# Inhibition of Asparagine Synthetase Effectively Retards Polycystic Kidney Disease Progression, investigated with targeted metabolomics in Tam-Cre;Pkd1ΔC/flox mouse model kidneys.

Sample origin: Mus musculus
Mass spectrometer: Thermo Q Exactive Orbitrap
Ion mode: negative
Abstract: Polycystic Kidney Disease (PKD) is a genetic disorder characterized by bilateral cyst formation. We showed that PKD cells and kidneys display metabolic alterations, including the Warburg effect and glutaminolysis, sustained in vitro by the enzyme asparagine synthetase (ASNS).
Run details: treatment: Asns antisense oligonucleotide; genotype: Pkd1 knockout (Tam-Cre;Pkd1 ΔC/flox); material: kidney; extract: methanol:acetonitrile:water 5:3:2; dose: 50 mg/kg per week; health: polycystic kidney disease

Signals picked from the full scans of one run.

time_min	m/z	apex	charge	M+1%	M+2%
2.84	389.292	1.9e6	1	22	-
2.86	241.217	8.1e6	1	17	2
2.86	571.513	2.5e6	1	36	8
2.86	279.233	1.5e6	1	19	-
2.89	118.927	1.6e6	-	-	-
2.89	116.929	5.7e7	-	-	-
2.89	117.929	6.4e6	-	-	-
2.89	861.550	2.3e6	1	53	-
2.89	136.892	8.7e5	-	-	-
2.91	145.963	2.3e6	-	-	-
2.92	267.233	1.7e6	1	18	-
2.92	311.296	9.5e5	1	25	-
2.93	145.963	2.5e6	-	-	-
2.93	764.524	1.7e6	1	43	-
2.93	887.566	7.9e5	1	56	19
2.95	117.929	6.8e6	-	-	-
2.95	134.895	3.6e6	-	-	-
2.95	136.892	1.3e6	-	-	-
2.96	331.264	1.1e6	1	24	-
2.97	112.986	1.0e6	1	4	-
2.97	116.929	5.1e7	-	-	-
3.01	116.929	5.6e7	-	-	-
3.01	117.929	6.1e6	-	-	-
3.01	112.986	1.3e6	-	-	-
3.03	106.041	7.5e5	-	-	-
3.04	112.986	1.1e6	-	-	-
3.06	118.927	1.6e6	-	-	-
3.06	116.929	5.8e7	-	-	-
3.06	585.528	1.4e7	1	38	7
3.06	729.626	1.2e6	1	56	-
3.07	255.233	9.8e7	1	17	1
3.07	367.262	3.1e6	-	-	-
3.07	511.473	2.8e6	1	38	6
3.07	351.221	2.1e6	1	15	3
3.07	118.927	1.7e6	-	-	-
3.07	117.929	6.7e6	-	-	-
3.08	417.341	2.2e6	1	22	4
3.09	116.929	5.9e7	-	-	-
3.09	134.895	4.9e6	-	-	-
3.09	136.892	1.7e6	-	-	-
3.09	112.986	1.5e6	-	-	-
3.10	281.249	1.8e7	1	20	2
3.10	365.265	9.0e6	1	20	-
3.10	611.544	3.6e6	1	39	8
3.10	536.381	1.4e6	-	-	-
3.10	722.513	1.0e6	-	-	-
3.11	112.986	9.1e5	-	-	-
3.11	116.929	4.7e7	1	0	-
3.14	118.927	1.6e6	-	-	-
3.14	116.929	5.3e7	-	-	-
3.16	117.929	6.0e6	-	-	-
3.17	116.929	5.4e7	-	-	-
3.18	747.518	5.7e6	1	41	10
3.20	134.895	2.1e6	-	-	-
3.22	117.929	6.9e6	1	7	-
3.22	134.895	5.3e6	-	-	-
3.22	269.249	2.5e6	1	17	2
3.22	136.892	1.7e6	-	-	-
3.24	118.927	1.7e6	-	-	-
3.27	417.322	1.2e6	1	26	-
3.28	116.929	5.5e7	-	-	-
3.28	117.929	6.5e6	-	-	-
3.28	134.895	4.2e6	-	-	-
3.28	118.927	1.7e6	-	-	-
3.30	134.895	4.0e6	-	-	-
3.32	269.249	3.1e6	1	17	2
3.33	116.929	4.9e7	1	0	-
3.36	136.892	1.6e6	-	-	-
3.36	773.534	8.0e5	-	-	-
3.37	106.041	8.4e5	-	-	-
3.39	117.929	6.2e6	-	-	-
3.39	116.929	5.3e7	-	-	-
3.42	106.041	8.0e5	-	-	-
3.42	117.929	6.6e6	-	-	-
3.43	116.929	5.7e7	1	0	-
3.43	134.895	7.0e6	-	-	-
3.43	136.892	2.3e6	-	-	-
3.43	135.895	8.6e5	-	-	-
3.44	117.929	6.0e6	-	-	-
3.49	117.929	7.0e6	1	7	-
3.49	112.986	1.4e6	-	-	-
3.51	158.939	5.3e6	-	-	-
3.52	145.963	2.5e6	-	-	-
3.53	112.986	1.2e6	-	-	-
3.53	136.892	1.0e6	-	-	-
3.55	116.929	6.4e7	-	-	-
3.55	158.939	5.7e6	-	-	-
3.56	118.927	1.4e6	-	-	-
3.57	117.929	6.4e6	-	-	-
3.58	136.892	1.2e6	-	-	-
3.59	116.928	6.8e7	1	0	-
3.59	509.362	6.1e6	1	30	36
3.59	341.174	2.3e6	-	-	-
3.59	343.171	8.3e5	-	-	-
3.61	112.986	8.1e5	-	-	-
3.63	117.929	1.1e7	-	-	-
3.64	136.892	1.5e6	-	-	-
3.64	283.264	3.5e7	1	19	2
3.64	613.560	2.5e6	1	46	8
3.64	216.854	9.5e5	-	-	-
3.65	117.929	1.3e7	1	7	-
3.65	114.934	5.6e6	-	-	-
3.65	118.927	3.2e6	-	-	-
3.65	445.372	1.1e6	1	33	-
3.65	379.252	8.4e5	1	23	-
3.67	116.928	1.2e8	-	-	-
3.67	158.939	1.1e7	1	2	1
3.67	134.895	4.6e6	-	-	-
3.67	117.929	1.4e7	1	7	1
3.68	136.892	1.3e6	-	-	-
3.68	117.929	1.3e7	1	8	1
3.69	159.939	1.4e6	-	-	-
3.70	116.931	8.2e5	-	-	-
3.71	117.929	1.3e7	-	-	-
3.74	116.929	1.0e8	-	-	-
3.75	88.004	2.6e6	-	-	-
3.75	365.218	2.5e6	1	14	7
3.75	221.121	2.0e6	1	9	4
3.75	89.024	8.9e5	-	-	-
3.75	87.009	7.9e5	-	-	-
3.75	533.406	4.1e6	1	32	6
3.75	134.895	3.4e6	-	-	-
3.75	810.529	3.0e6	1	50	15
3.75	766.539	2.8e6	1	49	13
3.75	722.513	1.9e6	1	44	12
3.75	764.524	1.8e6	1	47	-
3.75	305.197	1.7e6	1	12	6
3.75	762.508	1.6e6	1	41	-
3.75	748.529	1.4e6	1	43	-
3.75	746.513	1.3e6	1	70	-
3.75	239.078	1.2e6	1	8	-
3.75	738.508	1.2e6	1	47	-
3.75	155.002	1.1e6	-	-	-
3.75	790.539	1.1e6	1	46	11
3.75	750.545	8.0e5	1	54	11
3.76	844.607	2.3e6	1	59	17
3.76	830.592	7.9e5	1	51	19
3.76	375.294	8.0e6	1	20	-
3.76	864.576	2.5e6	1	43	-
3.76	840.576	1.7e6	1	55	16
3.76	868.608	1.1e6	1	48	-
3.76	761.582	9.4e5	1	50	16
3.77	519.391	2.1e6	1	31	5
3.77	351.203	1.5e6	1	15	8
3.78	136.892	1.4e6	-	-	-
3.78	134.895	3.5e6	-	-	-
3.79	116.929	4.7e6	-	-	-
3.79	141.017	2.7e6	1	4	-
3.80	200.893	1.1e6	-	-	-
3.80	116.929	3.9e6	-	-	-
3.81	276.875	2.1e6	-	-	-
3.81	198.897	1.6e6	-	-	-
3.82	196.902	8.6e5	-	-	-
3.82	136.892	1.5e6	-	-	-
3.83	134.895	4.4e6	-	-	-
3.85	116.929	6.3e6	-	-	-
3.87	134.895	3.6e6	-	-	-
3.87	194.906	5.4e6	-	-	-
3.88	116.929	6.7e6	-	-	-
3.88	195.906	8.7e5	1	9	-
3.91	116.929	6.5e6	-	-	-
3.93	116.929	6.4e6	-	-	-
3.94	116.929	6.2e6	1	0	-
3.95	294.831	3.2e6	1	27	7
3.95	216.854	2.7e6	-	-	-
3.98	116.929	6.0e6	-	-	-
4.06	116.929	4.8e6	-	-	-
4.09	116.929	4.5e6	-	-	-
4.12	116.929	3.9e6	-	-	-
4.14	116.929	3.7e6	-	-	-
4.15	141.017	2.0e6	1	5	1
4.17	83.025	8.3e5	-	-	-
4.17	116.929	3.7e6	-	-	-
4.21	83.025	9.6e5	-	-	-
4.23	116.929	3.3e6	-	-	-
4.27	116.929	3.1e6	-	-	-
4.31	83.025	1.3e6	-	-	-
4.33	145.963	1.9e6	-	-	-
4.35	83.025	1.3e6	-	-	-
4.36	116.929	2.9e6	-	-	-
4.36	145.963	1.9e6	-	-	-
4.39	194.906	2.0e6	-	-	-
4.41	83.025	1.2e6	-	-	-
4.44	194.906	1.8e6	-	-	-
4.46	116.929	2.8e6	-	-	-
4.48	116.929	2.8e6	-	-	-
4.50	116.929	2.7e6	-	-	-
4.52	116.929	2.6e6	-	-	-
4.54	116.929	2.8e6	-	-	-
4.56	116.929	2.6e6	-	-	-
4.57	116.929	2.4e6	-	-	-
4.57	83.025	1.1e6	-	-	-
4.60	83.025	1.3e6	-	-	-
4.61	116.929	2.6e6	-	-	-
4.64	116.929	2.6e6	-	-	-
4.67	116.929	2.3e6	-	-	-
4.69	116.929	2.5e6	-	-	-
4.70	116.929	2.4e6	-	-	-
4.73	116.929	2.4e6	-	-	-
4.76	116.929	2.5e6	-	-	-
4.82	116.929	2.3e6	-	-	-
4.88	116.929	2.3e6	-	-	-
4.92	83.025	9.8e5	-	-	-
4.95	116.929	2.3e6	-	-	-
